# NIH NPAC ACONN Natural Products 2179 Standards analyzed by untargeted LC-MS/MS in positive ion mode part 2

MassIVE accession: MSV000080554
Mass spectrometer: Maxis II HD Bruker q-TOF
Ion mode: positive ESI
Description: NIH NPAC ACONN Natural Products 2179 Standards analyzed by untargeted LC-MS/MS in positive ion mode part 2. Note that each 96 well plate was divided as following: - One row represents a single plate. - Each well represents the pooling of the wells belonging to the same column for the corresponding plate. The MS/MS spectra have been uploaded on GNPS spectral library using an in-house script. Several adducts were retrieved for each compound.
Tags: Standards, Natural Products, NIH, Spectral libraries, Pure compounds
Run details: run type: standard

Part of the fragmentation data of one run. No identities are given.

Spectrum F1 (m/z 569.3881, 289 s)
(81.068,0.21)|(91.056,0.26)|(94.073,0.28)|(95.090,0.25)|(99.042,0.25)|(105.047,0.30)|(105.070,0.30)|(109.101,1.00)|(111.080,0.70)|(121.099,0.39)|(123.080,0.21)|(125.101,0.19)|(127.036,0.19)|(129.057,0.28)|(131.088,0.43)|(137.095,0.72)|(143.089,0.26)|(149.095,0.23)|(157.105,0.21)|(159.116,0.65)|(169.121,0.41)|(173.132,0.20)|(179.146,0.35)|(189.124,0.26)|(209.153,0.27)|(211.151,0.27)|(217.123,0.40)|(225.165,0.20)|(235.132,0.21)|(257.179,0.22)|(279.146,0.20)|(297.131,0.22)|(403.249,0.32)|(497.336,0.22)|(537.349,0.38)|(538.361,0.20)

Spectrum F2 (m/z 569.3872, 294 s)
(81.070,0.17)|(83.049,0.14)|(83.085,0.21)|(93.068,0.21)|(95.085,0.20)|(99.046,0.22)|(105.070,0.26)|(109.101,1.00)|(119.085,0.35)|(121.096,0.16)|(123.081,0.21)|(125.096,0.34)|(127.040,0.25)|(133.108,0.31)|(137.096,0.68)|(156.094,0.24)|(157.101,0.21)|(159.115,0.27)|(163.112,0.15)|(165.129,0.20)|(169.122,0.78)|(171.117,0.15)|(173.097,0.15)|(175.110,0.16)|(181.111,0.15)|(187.111,0.18)|(189.132,0.17)|(209.131,0.21)|(209.154,0.42)|(213.127,0.18)|(227.185,0.19)|(283.216,0.14)|(327.235,0.19)|(377.293,0.15)|(537.362,0.54)|(569.393,0.20)

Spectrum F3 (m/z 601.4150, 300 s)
(93.067,0.27)|(95.085,0.73)|(99.043,0.24)|(107.084,0.45)|(109.101,1.00)|(119.086,0.18)|(129.054,0.24)|(135.078,0.27)|(137.097,0.32)|(145.099,0.22)|(147.117,0.33)|(159.079,0.30)|(161.132,0.17)|(163.115,0.30)|(164.983,0.20)|(167.070,0.18)|(170.113,0.19)|(173.101,0.35)|(177.088,0.24)|(177.123,0.22)|(180.980,0.18)|(184.121,0.17)|(197.015,0.27)|(209.122,0.19)|(213.007,0.69)|(214.988,0.34)|(229.005,0.59)|(241.181,0.26)|(247.014,0.62)|(273.132,0.17)|(305.224,0.34)|(383.290,0.17)|(427.253,0.17)|(537.354,0.31)|(569.389,0.17)|(601.416,0.24)

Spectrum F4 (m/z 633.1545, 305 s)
(226.055,0.01)|(227.043,0.01)|(238.912,0.01)|(301.054,0.01)|(357.070,0.01)|(359.065,0.01)|(633.153,1.00)

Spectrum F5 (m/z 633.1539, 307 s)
(73.046,0.02)|(112.047,0.02)|(131.085,0.02)|(137.073,0.03)|(144.067,0.03)|(147.109,0.02)|(201.965,0.01)|(204.081,0.02)|(206.083,0.02)|(207.063,0.02)|(224.928,0.02)|(226.056,0.02)|(252.176,0.02)|(261.182,0.02)|(268.992,0.02)|(269.147,0.01)|(285.007,0.01)|(291.238,0.02)|(301.061,0.02)|(307.101,0.02)|(323.139,0.02)|(342.316,0.02)|(359.065,0.02)|(375.094,0.02)|(381.296,0.02)|(431.098,0.01)|(440.228,0.02)|(465.147,0.01)|(465.208,0.02)|(466.226,0.01)|(467.351,0.02)|(470.155,0.02)|(472.234,0.02)|(494.571,0.02)|(615.426,0.02)|(633.150,1.00)

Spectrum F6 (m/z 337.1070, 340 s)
(79.021,0.08)|(111.081,0.21)|(121.961,0.10)|(137.131,0.08)|(152.060,0.12)|(152.956,0.07)|(154.965,0.07)|(164.971,0.06)|(219.104,0.04)|(221.964,0.11)|(236.182,0.09)|(252.179,0.10)|(306.168,0.05)|(310.111,0.06)|(333.136,0.06)|(337.105,1.00)

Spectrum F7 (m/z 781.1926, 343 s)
(73.047,0.01)|(225.043,0.01)|(226.040,0.01)|(227.039,0.01)|(228.036,0.01)|(285.014,0.01)|(287.004,0.01)|(299.070,0.01)|(301.061,0.02)|(355.071,0.01)|(356.071,0.01)|(357.067,0.02)|(358.064,0.01)|(359.032,0.01)|(359.066,0.01)|(372.113,0.01)|(373.098,0.02)|(374.100,0.01)|(431.083,0.01)|(781.191,1.00)

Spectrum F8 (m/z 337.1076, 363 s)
(109.098,0.08)|(122.941,0.07)|(160.100,0.07)|(196.009,0.08)|(221.223,0.03)|(240.061,0.05)|(256.074,0.08)|(277.103,0.05)|(337.106,1.00)

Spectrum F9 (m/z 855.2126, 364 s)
(73.043,0.01)|(91.057,0.01)|(168.065,0.01)|(225.047,0.01)|(227.041,0.01)|(239.094,0.01)|(285.011,0.01)|(286.007,0.01)|(287.010,0.01)|(288.012,0.01)|(297.090,0.01)|(299.063,0.01)|(300.068,0.01)|(303.057,0.01)|(355.068,0.01)|(357.072,0.01)|(361.027,0.01)|(373.099,0.01)|(375.090,0.01)|(855.209,1.00)

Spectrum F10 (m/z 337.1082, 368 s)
(83.082,0.80)|(120.923,0.55)|(131.004,0.56)|(132.995,1.00)|(134.045,0.90)|(181.043,0.48)|(181.159,0.77)|(188.233,0.64)|(190.095,0.73)|(199.025,0.61)|(214.098,0.74)|(254.856,0.41)

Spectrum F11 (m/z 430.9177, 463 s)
(90.976,0.77)|(91.963,0.05)|(146.070,0.07)|(156.141,0.04)|(158.965,1.00)|(159.081,0.04)|(159.146,0.07)|(160.031,0.04)|(226.951,0.86)|(312.290,0.04)|(346.236,0.09)|(413.330,0.06)

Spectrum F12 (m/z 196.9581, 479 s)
(72.937,0.20)|(88.954,0.40)|(88.971,0.35)|(90.949,0.12)|(97.009,0.35)|(108.958,0.12)|(119.945,0.09)|(125.009,0.16)|(125.957,0.09)|(132.937,0.06)|(134.957,1.00)|(135.079,0.14)|(137.921,0.09)|(138.956,0.22)|(139.946,0.19)|(143.002,0.07)|(144.987,0.08)|(150.960,0.11)|(152.968,0.50)|(157.940,0.23)|(159.007,0.33)|(160.901,0.09)|(168.956,0.09)|(171.027,0.09)|(174.985,0.27)|(178.946,0.25)|(186.934,0.09)|(187.003,0.17)|(188.927,0.14)|(191.996,0.08)|(194.962,0.07)

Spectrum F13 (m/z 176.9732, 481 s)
(71.014,0.10)|(72.936,0.07)|(72.990,0.06)|(77.000,0.19)|(77.997,0.12)|(78.015,0.07)|(79.019,0.10)|(86.004,0.27)|(86.994,0.13)|(87.999,0.24)|(88.942,0.06)|(88.993,0.08)|(91.054,0.22)|(95.010,1.00)|(95.100,0.10)|(96.007,0.32)|(97.005,0.11)|(99.006,0.07)|(104.016,0.67)|(105.013,0.28)|(106.008,0.15)|(108.997,0.09)|(116.006,0.17)|(116.998,0.07)|(117.999,0.18)|(125.011,0.20)|(127.006,0.07)|(128.940,0.08)|(134.954,0.10)|(137.942,0.08)|(138.949,0.06)|(140.958,0.06)|(146.010,0.06)|(147.006,0.06)|(174.982,0.07)|(176.975,0.13)

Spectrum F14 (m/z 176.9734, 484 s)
(77.996,0.06)|(80.024,0.05)|(86.004,0.09)|(87.003,0.16)|(87.993,0.13)|(90.947,0.23)|(91.042,0.06)|(91.053,0.06)|(95.010,1.00)|(95.961,0.04)|(96.005,0.25)|(97.003,0.21)|(98.987,0.04)|(100.942,0.07)|(104.013,0.53)|(105.012,0.21)|(106.006,0.05)|(108.957,0.05)|(109.956,0.03)|(114.973,0.09)|(116.003,0.14)|(117.005,0.15)|(118.002,0.14)|(118.948,0.05)|(119.915,0.05)|(122.955,0.03)|(126.009,0.13)|(132.104,0.06)|(136.955,0.04)|(146.964,0.06)|(147.004,0.07)|(150.970,0.03)|(153.944,0.06)|(158.977,0.04)|(172.963,0.04)|(174.984,0.08)

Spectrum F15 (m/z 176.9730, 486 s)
(76.999,0.19)|(84.967,0.10)|(86.003,0.21)|(86.994,0.16)|(90.947,0.20)|(91.053,0.07)|(94.985,0.13)|(95.009,1.00)|(95.992,0.10)|(96.007,0.34)|(96.997,0.09)|(98.002,0.08)|(101.003,0.07)|(104.014,0.62)|(105.013,0.09)|(107.949,0.05)|(113.962,0.04)|(116.005,0.35)|(117.002,0.31)|(117.915,0.11)|(117.999,0.06)|(118.920,0.06)|(119.051,0.06)|(125.009,0.21)|(126.012,0.07)|(128.938,0.07)|(135.948,0.05)|(137.958,0.13)|(145.941,0.05)|(146.008,0.08)|(147.005,0.08)|(150.969,0.06)|(152.960,0.05)|(154.943,0.06)|(155.975,0.08)|(158.955,0.07)

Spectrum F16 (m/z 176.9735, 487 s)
(72.937,0.09)|(76.999,0.04)|(77.988,0.07)|(78.992,0.04)|(81.998,0.06)|(86.004,0.13)|(86.992,0.14)|(87.979,0.06)|(87.992,0.07)|(88.007,0.07)|(88.995,0.04)|(90.946,0.07)|(91.056,0.09)|(95.009,1.00)|(96.003,0.22)|(97.006,0.18)|(97.973,0.04)|(97.989,0.09)|(103.950,0.04)|(103.994,0.04)|(104.016,0.42)|(105.011,0.21)|(107.087,0.05)|(108.960,0.04)|(116.010,0.09)|(116.964,0.04)|(117.000,0.12)|(118.946,0.06)|(125.012,0.23)|(126.008,0.04)|(127.004,0.10)|(130.028,0.06)|(136.952,0.04)|(138.937,0.04)|(146.011,0.07)|(147.010,0.05)

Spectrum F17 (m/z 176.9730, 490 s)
(72.934,0.04)|(76.996,0.07)|(79.021,0.15)|(80.989,0.06)|(81.995,0.07)|(86.003,0.14)|(86.993,0.16)|(88.012,0.04)|(90.949,0.09)|(95.009,1.00)|(96.007,0.38)|(96.034,0.06)|(100.938,0.04)|(101.004,0.03)|(102.934,0.07)|(102.954,0.05)|(104.012,0.12)|(105.017,0.18)|(107.997,0.07)|(108.958,0.11)|(108.994,0.08)|(111.019,0.08)|(116.006,0.31)|(117.001,0.19)|(118.934,0.04)|(120.966,0.07)|(125.010,0.04)|(126.009,0.06)|(128.951,0.04)|(132.959,0.04)|(139.940,0.03)|(147.006,0.16)|(157.009,0.04)|(166.134,0.02)|(172.941,0.07)

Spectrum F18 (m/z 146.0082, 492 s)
(74.954,0.13)|(77.988,0.28)|(86.006,0.31)|(86.976,0.19)|(86.993,0.21)|(90.950,0.43)|(94.907,0.07)|(94.959,0.07)|(95.010,1.00)|(95.981,0.14)|(95.996,0.25)|(99.991,0.14)|(100.942,0.15)|(102.929,0.09)|(103.994,0.14)|(104.017,0.53)|(106.979,0.08)|(107.952,0.08)|(108.959,0.21)|(114.964,0.08)|(116.005,0.13)|(116.904,0.15)|(117.939,0.14)|(118.909,0.05)|(118.924,0.09)|(120.006,0.08)|(121.913,0.09)|(123.964,0.10)|(123.995,0.14)|(124.910,0.05)|(125.159,0.09)|(125.963,0.18)|(130.967,0.12)|(134.920,0.35)|(136.913,0.09)|(138.931,0.09)

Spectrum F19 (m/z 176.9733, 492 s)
(79.021,0.04)|(81.015,0.04)|(86.000,0.12)|(86.994,0.07)|(87.990,0.05)|(89.009,0.04)|(89.941,0.03)|(90.947,0.12)|(91.053,0.12)|(95.009,1.00)|(95.996,0.25)|(96.065,0.04)|(97.005,0.10)|(98.940,0.03)|(104.014,0.48)|(105.010,0.10)|(106.999,0.04)|(107.019,0.05)|(108.001,0.05)|(113.022,0.06)|(113.963,0.04)|(116.007,0.17)|(116.966,0.08)|(117.002,0.05)|(117.980,0.04)|(118.002,0.05)|(125.013,0.09)|(126.008,0.05)|(136.977,0.03)|(147.007,0.10)|(153.993,0.03)|(158.979,0.04)|(174.970,0.06)

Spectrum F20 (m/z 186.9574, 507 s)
(72.939,0.09)|(74.951,0.48)|(89.941,0.12)|(90.947,1.00)|(95.951,0.18)|(97.950,0.18)|(99.933,0.09)|(100.946,0.10)|(105.934,0.16)|(107.951,0.13)|(108.960,0.23)|(113.963,0.26)|(116.968,0.21)|(117.935,0.17)|(118.943,0.32)|(118.969,0.24)|(123.933,0.13)|(125.000,0.12)|(125.960,0.33)|(126.967,0.10)|(128.064,0.23)|(128.930,0.08)|(128.954,0.29)|(129.940,0.16)|(136.030,0.10)|(136.953,0.54)|(141.957,0.14)|(143.011,0.23)|(145.929,0.16)|(146.961,0.19)|(153.959,0.19)|(155.025,0.12)|(156.993,0.12)|(158.932,0.10)|(159.005,0.28)|(163.937,0.12)
